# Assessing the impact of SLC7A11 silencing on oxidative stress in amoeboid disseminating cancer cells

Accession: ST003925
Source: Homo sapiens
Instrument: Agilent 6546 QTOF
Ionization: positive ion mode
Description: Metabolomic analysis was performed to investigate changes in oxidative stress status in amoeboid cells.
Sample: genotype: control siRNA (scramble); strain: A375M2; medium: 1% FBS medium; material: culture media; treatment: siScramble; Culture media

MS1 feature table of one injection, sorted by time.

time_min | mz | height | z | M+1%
10.24 | 835.366 | 1.9e4 | 1 | 42
10.24 | 807.373 | 1.9e4 | 1 | 53
10.24 | 557.244 | 1.7e4 | 1 | 37
10.24 | 110.974 | 1.5e4 | - | -
10.24 | 573.214 | 1.5e4 | 1 | 41
10.24 | 829.354 | 1.5e4 | 1 | 50
10.24 | 962.130 | 1.4e4 | 1 | 51
10.24 | 647.018 | 1.4e4 | - | -
10.24 | 455.078 | 1.4e4 | - | -
10.24 | 851.336 | 1.3e4 | - | -
10.24 | 141.064 | 1.3e4 | - | -
10.24 | 211.386 | 1.2e4 | - | -
10.24 | 138.090 | 1.2e4 | - | -
10.24 | 341.098 | 1.2e4 | - | -
10.24 | 317.085 | 1.1e4 | - | -
10.24 | 509.003 | 1.1e4 | - | -
10.24 | 100.038 | 9.3e3 | - | -
10.24 | 295.105 | 9.3e3 | - | -
10.24 | 211.402 | 9.0e3 | - | -
10.24 | 211.420 | 8.0e3 | - | -
10.24 | 765.142 | 7.4e3 | - | -
10.24 | 771.159 | 7.1e3 | - | -
10.24 | 857.359 | 6.9e3 | - | -
10.24 | 124.038 | 6.3e3 | - | -
10.24 | 184.095 | 6.2e3 | - | -
10.24 | 141.137 | 6.1e3 | - | -
10.24 | 477.061 | 6.0e3 | - | -
10.24 | 211.441 | 5.9e3 | - | -
10.26 | 325.121 | 1.5e4 | - | -
10.26 | 114.054 | 1.5e4 | - | -
10.26 | 749.172 | 1.1e4 | 1 | 40
10.26 | 509.213 | 7.2e3 | - | -
10.26 | 326.124 | 6.4e3 | - | -
10.26 | 100.074 | 6.3e3 | - | -
10.26 | 102.054 | 6.3e3 | - | -
10.28 | 363.081 | 6.4e3 | - | -
10.29 | 267.117 | 1.1e4 | - | -
10.29 | 223.091 | 7.6e3 | - | -
10.31 | 390.878 | 3.1e4 | - | -
10.31 | 214.926 | 1.4e4 | - | -
